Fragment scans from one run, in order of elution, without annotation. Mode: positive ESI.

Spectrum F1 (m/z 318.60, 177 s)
50-100%	182.0416, 315.0807, 315.0907
10-50%	257.0746, 315.1106, 316.0633, 316.0683, 316.0783, 317.0725, 317.0775

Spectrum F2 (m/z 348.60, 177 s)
50-100%	207.0439, 225.0546, 269.0440, 287.0554, 331.0474, 337.0618
10-50%	163.0525, 181.0655, 251.0329, 339.0365

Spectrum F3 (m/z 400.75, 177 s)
50-100%	355.0015
10-50%	269.0025, 287.0554, 331.0422
0-10%	207.0418, 225.0525, 311.0096, 356.0047, 373.0075, 393.0551

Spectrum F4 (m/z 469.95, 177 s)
50-100%	353.0230
10-50%	160.0565, 293.0952, 317.0575, 331.0422, 353.0441, 355.0015, 361.0154, 375.0085, 466.9605

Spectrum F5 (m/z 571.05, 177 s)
50-100%	331.0422
10-50%	315.0732, 332.0469
0-10%	225.0546, 269.0440, 287.0554, 316.0708, 317.0575, 333.0504, 527.0179

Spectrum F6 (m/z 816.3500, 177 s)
50-100%	647.0945, 661.0828
10-50%	648.0948, 669.0733, 685.0476, 699.0372
0-10%	645.1104, 662.0831, 683.0612, 691.0538

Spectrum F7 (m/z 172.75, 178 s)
50-100%	56.0482, 56.9642
10-50%	60.0426, 70.0641, 74.0585, 81.9963, 86.0588, 102.0546, 114.0530, 132.0644

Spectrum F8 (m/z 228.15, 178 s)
50-100%	56.0482, 132.0644, 160.0581
10-50%	74.0585, 86.0588, 102.0532, 114.0545, 116.0694
0-10%	60.0437, 88.0379

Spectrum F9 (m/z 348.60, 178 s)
50-100%	181.0634, 207.0416, 225.0523, 269.0437, 287.0551, 331.0470, 337.0589
10-50%	163.0523, 251.0327, 339.0361

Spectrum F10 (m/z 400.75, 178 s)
50-100%	355.0011
10-50%	269.0023, 331.0419
0-10%	207.0436, 225.0523, 269.0437, 287.0528, 311.0117, 356.0043, 373.0099

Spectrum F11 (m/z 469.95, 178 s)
50-100%	353.0227, 355.0038
10-50%	160.0599, 317.0522, 331.0419, 354.0257, 375.0000, 375.0109, 401.0074, 466.9570

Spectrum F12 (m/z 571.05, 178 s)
50-100%	331.0419
10-50%	315.0655
0-10%	225.0544, 269.0437, 287.0504, 316.0705, 317.0597, 332.0491, 333.0424

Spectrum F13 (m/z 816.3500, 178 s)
50-100%	647.0902
10-50%	648.0941, 661.0822, 669.0726, 685.0396, 699.0328
0-10%	645.1026, 662.0824, 683.0568, 691.0568

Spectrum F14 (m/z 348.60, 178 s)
50-100%	207.0416, 225.0523, 269.0437, 287.0528, 331.0445, 337.0589
10-50%	163.0523, 181.0615, 251.0327, 339.0387

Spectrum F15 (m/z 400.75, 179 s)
50-100%	355.0011
10-50%	268.9977, 269.0023, 287.0504, 331.0419, 331.0470, 356.0070
0-10%	225.0544, 355.9990, 373.0126

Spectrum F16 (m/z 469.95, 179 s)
50-100%	353.0253, 355.0038
10-50%	160.0581, 182.0414, 293.0997, 317.0547, 361.0177, 375.0027, 401.0046, 466.9600

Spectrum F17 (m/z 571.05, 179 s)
50-100%	331.0445
10-50%	315.0704
0-10%	269.0460, 287.0528, 316.0655, 317.0572, 332.0440

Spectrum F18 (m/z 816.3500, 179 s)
50-100%	647.0938
10-50%	648.0977, 661.0786, 669.0726, 685.0396, 699.0291, 699.0365
0-10%	331.0445, 645.1026, 662.0824

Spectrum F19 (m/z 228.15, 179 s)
50-100%	56.0483, 102.0533, 132.0645
10-50%	74.0585, 86.0589, 114.0531, 116.0680, 160.0600
0-10%	60.0426, 88.0393

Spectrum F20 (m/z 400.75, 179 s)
50-100%	355.0014
10-50%	269.0002, 287.0530, 331.0448
0-10%	207.0398, 225.0525, 269.0462, 311.0120, 356.0020, 373.0129

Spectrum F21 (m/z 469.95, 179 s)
50-100%	353.0230, 355.0014, 355.0067
10-50%	160.0565, 160.0600, 317.0549, 317.0624, 353.0177, 375.0058, 466.9604

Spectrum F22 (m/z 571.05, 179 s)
50-100%	331.0448
10-50%	315.0657, 315.0707
0-10%	287.0578, 316.0683, 317.0574, 317.0649, 317.0699, 332.0443, 332.0494

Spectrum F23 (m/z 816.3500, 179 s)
50-100%	647.0908, 661.0828
10-50%	648.0911, 669.0696, 669.0768, 685.0402, 699.0334
0-10%	645.1068, 662.0830, 691.0574

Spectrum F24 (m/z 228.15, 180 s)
50-100%	56.0483, 102.0533, 132.0645, 160.0582
10-50%	60.0426, 74.0585, 86.0576, 88.0367, 114.0546, 116.0680

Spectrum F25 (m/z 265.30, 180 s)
50-100%	132.0645, 160.0582
10-50%	88.0380, 114.0531, 114.0561, 132.0677
0-10%	56.0493, 74.0585, 86.0589, 130.0844

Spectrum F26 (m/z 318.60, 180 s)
50-100%	182.0415, 315.0832, 315.0981
10-50%	257.0746, 315.0657, 316.0683, 316.0758, 316.0808, 317.0724
0-10%	213.0439

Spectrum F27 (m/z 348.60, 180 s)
50-100%	207.0438, 225.0525, 269.0439, 287.0530, 331.0422, 331.0473
10-50%	163.0542, 181.0617, 251.0329, 337.0618

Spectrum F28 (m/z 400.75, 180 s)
50-100%	355.0014
10-50%	269.0002, 269.0048, 287.0554, 331.0396, 331.0448
0-10%	225.0546, 356.0020, 373.0102, 373.0157

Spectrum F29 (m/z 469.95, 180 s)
50-100%	353.0204, 355.0041
10-50%	160.0565, 293.0975, 317.0524, 331.0422, 361.0153, 375.0085, 401.0050, 466.9574

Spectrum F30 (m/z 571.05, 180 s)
50-100%	331.0422
10-50%	287.0554, 315.0707, 317.0574
0-10%	269.0439, 287.0506, 315.0558, 317.0649, 332.0468, 333.0453

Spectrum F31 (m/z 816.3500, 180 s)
50-100%	647.0944
10-50%	648.0947, 661.0792, 669.0696, 669.0768, 685.0402
0-10%	331.0448, 645.1068, 662.0830, 699.0372

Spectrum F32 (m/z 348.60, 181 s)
50-100%	207.0419, 225.0526, 269.0440, 287.0531, 331.0423, 331.0474
10-50%	163.0525, 181.0618, 251.0308, 337.0593

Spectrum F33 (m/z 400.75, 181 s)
50-100%	355.0042
10-50%	268.9980, 269.0049, 287.0507, 287.0555, 331.0423, 331.0474
0-10%	225.0526, 356.0074, 373.0131

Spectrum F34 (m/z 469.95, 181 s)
50-100%	353.0257, 355.0016
10-50%	132.0646, 160.0601, 182.0416, 293.0952, 317.0575, 361.0288, 375.0113, 401.0051

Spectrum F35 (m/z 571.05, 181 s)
50-100%	331.0449
10-50%	315.0683
0-10%	287.0531, 316.0659, 317.0550, 332.0418, 333.0428

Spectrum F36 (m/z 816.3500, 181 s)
50-100%	647.0946
10-50%	648.0985, 661.0829, 669.0698, 669.0771, 685.0404
0-10%	645.1034, 662.0869, 699.0374, 699.0485

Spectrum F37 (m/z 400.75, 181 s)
50-100%	355.0016
10-50%	269.0026, 287.0555, 331.0423
0-10%	207.0439, 225.0504, 269.0440, 311.0096, 356.0048, 373.0131

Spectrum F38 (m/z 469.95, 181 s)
50-100%	353.0284, 355.0016
10-50%	160.0583, 182.0397, 293.0952, 317.0550, 331.0398, 375.0032, 401.0051, 466.9606

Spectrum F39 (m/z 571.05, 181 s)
50-100%	331.0449
10-50%	287.0531, 315.0683
0-10%	269.0417, 316.0659, 317.0575, 332.0469

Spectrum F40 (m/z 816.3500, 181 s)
50-100%	647.0946
10-50%	648.0985, 661.0829, 669.0734, 669.0807, 685.0404
0-10%	331.0423, 699.0262, 699.0336, 699.0411

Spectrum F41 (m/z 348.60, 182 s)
50-100%	181.0617, 207.0418, 225.0525, 269.0439, 287.0554, 331.0447
10-50%	163.0506, 251.0284, 251.0329, 337.0592

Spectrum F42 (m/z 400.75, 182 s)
50-100%	355.0014
10-50%	269.0002, 287.0530, 331.0422, 373.0102
0-10%	207.0398, 225.0504, 269.0393, 311.0145, 356.0020

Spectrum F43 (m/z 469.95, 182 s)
50-100%	353.0229, 353.0335, 355.0014
10-50%	132.0613, 160.0564, 182.0396, 317.0474, 317.0549, 355.0120, 375.0085

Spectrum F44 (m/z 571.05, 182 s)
50-100%	331.0447
10-50%	287.0530, 315.0682, 317.0574
0-10%	269.0485, 293.0999, 316.0633, 316.0683, 332.0443, 332.0493

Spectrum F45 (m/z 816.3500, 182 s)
50-100%	647.0908
10-50%	648.0947, 661.0827, 669.0659, 669.0732, 685.0401
0-10%	331.0422, 662.0865, 699.0259, 699.0334

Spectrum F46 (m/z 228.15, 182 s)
50-100%	56.0483, 102.0533, 132.0645, 160.0582
10-50%	74.0585, 86.0588, 114.0531, 116.0680
0-10%	60.0437, 88.0380

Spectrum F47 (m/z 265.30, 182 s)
50-100%	132.0645, 160.0582
10-50%	86.0575, 114.0531, 114.0561
0-10%	56.0472, 60.0426, 74.0585, 88.0380, 130.0859

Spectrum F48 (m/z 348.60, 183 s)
50-100%	207.0418, 225.0525, 269.0416, 287.0554, 331.0447
10-50%	163.0524, 181.0636, 251.0329, 251.0373, 337.0592

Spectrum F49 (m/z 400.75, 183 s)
50-100%	355.0014
10-50%	269.0002, 269.0393, 287.0482, 287.0530, 331.0422, 356.0046, 373.0102, 373.0156
0-10%	269.0071

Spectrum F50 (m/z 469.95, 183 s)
50-100%	353.0229, 355.0041
10-50%	160.0600, 182.0415, 317.0574, 354.0207, 356.0046, 361.0153, 375.0057, 401.0078

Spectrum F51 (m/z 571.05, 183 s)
50-100%	331.0447
10-50%	287.0554, 315.0657
0-10%	225.0546, 269.0439, 316.0732, 317.0574, 332.0468, 333.0478

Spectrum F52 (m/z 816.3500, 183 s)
50-100%	647.0944
10-50%	648.0983, 661.0791, 669.0695, 685.0401
0-10%	331.0447, 645.1031, 649.1030, 662.0865, 699.0334

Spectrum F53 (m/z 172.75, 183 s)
50-100%	56.0483, 56.9644, 86.0590
10-50%	60.0427, 70.0631, 74.0586, 88.0381, 102.0534, 114.0518, 132.0647

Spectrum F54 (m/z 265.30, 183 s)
50-100%	132.0647, 160.0584
10-50%	86.0576, 114.0533
0-10%	56.0494, 74.0586, 88.0381, 130.0509, 130.0845, 133.0701

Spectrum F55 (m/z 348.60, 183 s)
50-100%	163.0526, 207.0441, 225.0548, 269.0443, 287.0533, 331.0426
10-50%	181.0619, 181.0657, 251.0310, 339.0368

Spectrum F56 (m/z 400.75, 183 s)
50-100%	355.0045
10-50%	269.0028, 287.0510, 331.0426, 356.0024
0-10%	207.0400, 225.0506, 269.0443, 311.0149, 373.0107

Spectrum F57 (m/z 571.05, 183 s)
50-100%	331.0426
10-50%	287.0557, 315.0661, 315.0711, 317.0528
0-10%	315.0860, 316.0711, 317.0578, 317.0628, 332.0472

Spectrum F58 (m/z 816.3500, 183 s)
50-100%	647.0952
10-50%	648.0991, 661.0835, 669.0704, 669.0776, 685.0410
0-10%	331.0451, 331.0503, 645.1039, 699.0342

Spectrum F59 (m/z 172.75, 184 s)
50-100%	56.0483, 56.9644
10-50%	60.0438, 70.0642, 74.0586, 86.0590, 88.0381, 102.0534, 114.0533, 132.0647

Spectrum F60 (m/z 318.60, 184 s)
50-100%	315.0811, 315.0860
10-50%	182.0418, 213.0441, 257.0726, 315.1085, 316.0711, 316.0811, 317.0653
0-10%	316.0662

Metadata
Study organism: Water
Preparation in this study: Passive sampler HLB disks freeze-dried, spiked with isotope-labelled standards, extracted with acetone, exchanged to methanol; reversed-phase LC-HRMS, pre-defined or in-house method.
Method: in-house method, reversed-phase LC-HRMS
Material: drinking water passive sampler extract
Accession: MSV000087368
